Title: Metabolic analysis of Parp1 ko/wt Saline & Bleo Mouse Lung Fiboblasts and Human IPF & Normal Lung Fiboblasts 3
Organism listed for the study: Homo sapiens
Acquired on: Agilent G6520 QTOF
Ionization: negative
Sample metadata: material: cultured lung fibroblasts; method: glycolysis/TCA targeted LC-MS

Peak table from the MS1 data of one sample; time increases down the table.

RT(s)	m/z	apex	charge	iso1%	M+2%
105	388.129	5.8e2	-	-	-
105	276.050	4.7e2	-	-	-
106	345.088	1.1e3	-	-	-
106	989.021	4.6e2	-	-	-
107	192.064	5.4e2	-	-	-
107	329.092	4.8e2	-	-	-
108	136.890	9.3e2	-	-	-
108	347.087	8.8e2	-	-	-
108	316.060	7.0e2	-	-	-
108	195.810	6.4e2	-	-	-
109	209.933	6.3e2	-	-	-
109	142.019	4.8e2	-	-	-
110	325.020	1.2e3	-	-	-
110	177.038	8.2e2	-	-	-
110	470.252	8.2e2	-	-	-
110	173.956	8.0e2	-	-	-
110	327.014	6.8e2	-	-	-
110	271.086	6.2e2	-	-	-
111	288.906	7.8e2	-	-	-
111	1176.233	7.8e2	1	54	-
111	339.030	7.1e2	-	-	-
111	958.344	4.6e2	-	-	-
111	208.068	1.0e3	-	-	-
111	982.429	5.7e2	-	-	-
112	316.066	5.4e2	-	-	-
113	325.015	1.1e3	-	-	-
113	136.891	9.7e2	-	-	-
113	403.310	8.5e2	-	-	-
114	197.807	7.3e2	-	-	-
114	573.492	5.3e2	-	-	-
114	209.063	4.7e2	-	-	-
117	174.955	6.2e2	-	-	-
117	263.053	5.6e2	-	-	-
117	142.018	5.3e2	-	-	-
117	705.556	5.3e2	-	-	-
117	199.170	5.2e2	-	-	-
118	227.198	9.2e2	-	-	-
118	601.525	7.3e2	-	-	-
118	195.808	4.6e2	-	-	-
119	439.301	9.9e2	-	-	-
119	174.988	6.6e2	-	-	-
119	1080.005	5.9e2	-	-	-
119	388.816	5.1e2	-	-	-
120	176.984	6.8e2	-	-	-
121	289.051	6.2e2	-	-	-
122	409.095	6.4e2	-	-	-
122	882.020	5.3e2	-	-	-
124	403.314	1.0e3	-	-	-
124	208.069	6.7e2	-	-	-
124	113.022	5.0e2	-	-	-
125	703.562	1.1e3	-	-	-
125	705.562	7.5e2	-	-	-
125	123.043	7.4e2	-	-	-
125	767.545	5.4e2	-	-	-
125	388.822	5.1e2	-	-	-
125	782.003	4.8e2	-	-	-
125	470.254	4.7e2	-	-	-
126	571.496	9.4e2	-	-	-
126	186.972	6.0e2	-	-	-
126	659.534	4.8e2	-	-	-
127	627.558	8.7e2	-	-	-
127	600.530	8.2e2	-	-	-
127	174.990	6.3e2	-	-	-
127	601.526	6.2e2	-	-	-
127	438.301	6.1e2	-	-	-
129	439.296	9.6e2	-	-	-
129	375.131	8.6e2	-	-	-
129	166.044	8.0e2	-	-	-
129	428.355	4.7e2	-	-	-
130	389.289	9.2e2	-	-	-
130	704.566	7.4e2	-	-	-
130	1080.004	7.1e2	-	-	-
130	423.145	5.0e2	-	-	-
130	235.181	4.8e2	-	-	-
131	281.250	7.4e2	-	-	-
131	969.004	6.3e2	-	-	-
131	489.139	5.1e2	-	-	-
131	422.157	5.1e2	-	-	-
132	241.063	1.0e3	-	-	-
132	299.004	9.3e2	-	-	-
132	445.198	8.1e2	-	-	-
132	1046.016	6.1e2	-	-	-
132	183.006	5.1e2	-	-	-
133	253.215	6.6e2	-	-	-
133	728.616	5.1e2	-	-	-
134	298.042	5.6e2	-	-	-
135	351.232	1.0e3	-	-	-
135	208.072	5.5e2	-	-	-
135	683.570	5.4e2	-	-	-
135	117.017	5.0e2	-	-	-
136	683.581	6.7e2	1	50	-
136	130.087	6.4e2	-	-	-
136	186.974	5.4e2	-	-	-
137	727.603	8.0e2	-	-	-
137	412.113	5.0e2	-	-	-
138	123.011	6.2e2	-	-	-
138	177.037	6.1e2	-	-	-
138	412.101	5.1e2	-	-	-
139	116.074	5.2e2	-	-	-
139	968.991	5.0e2	-	-	-
139	187.096	4.8e2	-	-	-
140	305.019	8.3e2	-	-	-
140	386.817	5.9e2	-	-	-
141	138.018	6.0e2	-	-	-
142	281.248	1.1e3	-	-	-
142	999.011	6.9e2	-	-	-
142	340.991	6.8e2	-	-	-
142	371.065	6.5e2	-	-	-
142	199.169	6.0e2	-	-	-
143	123.045	7.9e2	-	-	-
143	208.070	5.8e2	-	-	-
143	118.971	5.2e2	-	-	-
143	185.150	5.1e2	-	-	-
145	221.153	1.1e3	-	-	-
145	593.975	1.0e3	-	-	-
145	481.964	7.6e2	-	-	-
145	347.010	6.1e2	-	-	-
145	113.021	6.1e2	-	-	-
146	123.042	8.2e2	-	-	-
147	469.944	9.4e2	-	-	-
147	489.139	6.5e2	-	-	-
147	426.786	6.2e2	-	-	-
147	332.916	6.1e2	-	-	-
148	388.825	1.1e3	-	-	-
148	150.934	1.1e3	-	-	-
148	152.932	1.1e3	-	-	-
148	183.003	8.4e2	-	-	-
148	392.824	7.4e2	-	-	-
148	94.923	6.4e2	-	-	-
148	423.147	5.1e2	-	-	-
148	417.073	4.8e2	-	-	-
149	116.971	1.2e3	-	-	-
149	796.022	1.1e3	-	-	-
149	884.006	9.7e2	-	-	-
149	1046.006	9.2e2	1	38	-
149	116.927	8.1e2	-	-	-
149	151.051	8.0e2	-	-	-
149	424.789	7.6e2	-	-	-
149	840.004	6.8e2	-	-	-
149	1034.990	6.2e2	-	-	-
149	303.233	5.8e2	-	-	-
149	882.996	5.0e2	-	-	-
149	952.021	4.8e2	-	-	-
150	603.960	9.1e2	-	-	-
150	92.927	8.9e2	-	-	-
150	421.157	7.5e2	-	-	-
150	422.791	7.1e2	-	-	-
150	305.246	6.7e2	-	-	-
150	449.096	6.6e2	-	-	-
150	314.084	6.4e2	-	-	-
150	709.941	6.4e2	-	-	-
150	395.278	6.0e2	-	-	-
150	885.980	4.9e2	-	-	-
151	242.179	8.3e2	-	-	-
151	582.951	6.9e2	-	-	-
151	338.244	6.1e2	-	-	-
151	135.044	5.5e2	-	-	-
152	271.156	8.2e2	-	-	-
152	426.362	8.1e2	-	-	-
152	167.142	5.7e2	-	-	-
152	503.968	5.4e2	-	-	-
152	963.006	5.1e2	-	-	-
153	1036.069	5.5e2	-	-	-
154	241.069	1.0e3	-	-	-
154	603.957	8.6e2	-	-	-
154	984.994	6.5e2	-	-	-
154	234.003	5.1e2	-	-	-
154	101.020	4.7e2	-	-	-
155	283.082	1.0e3	-	-	-
155	487.306	6.1e2	-	-	-
156	194.907	8.4e2	-	-	-
156	183.007	6.5e2	-	-	-
156	197.807	4.8e2	-	-	-
157	347.011	8.1e2	-	-	-
157	130.087	4.9e2	-	-	-
158	373.111	8.7e2	-	-	-
158	435.084	8.4e2	-	-	-
158	176.042	7.1e2	-	-	-
158	417.068	5.9e2	-	-	-
158	390.822	4.9e2	-	-	-
159	232.922	6.9e2	-	-	-
159	256.093	5.3e2	-	-	-
160	305.019	8.6e2	-	-	-
160	271.021	6.9e2	-	-	-
161	299.003	7.4e2	-	-	-
161	271.027	6.0e2	-	-	-
162	330.916	8.0e2	-	-	-
162	298.998	6.4e2	-	-	-
162	185.153	5.6e2	-	-	-
163	256.089	7.6e2	-	-	-
165	281.245	1.0e3	-	-	-
165	157.084	4.8e2	-	-	-
166	210.933	1.0e3	-	-	-
166	489.134	7.3e2	-	-	-
166	249.971	5.2e2	-	-	-
167	194.903	6.5e2	-	-	-
167	118.967	4.9e2	-	-	-
169	376.134	9.2e2	-	-	-
170	235.180	1.1e3	-	-	-
170	481.962	5.8e2	-	-	-
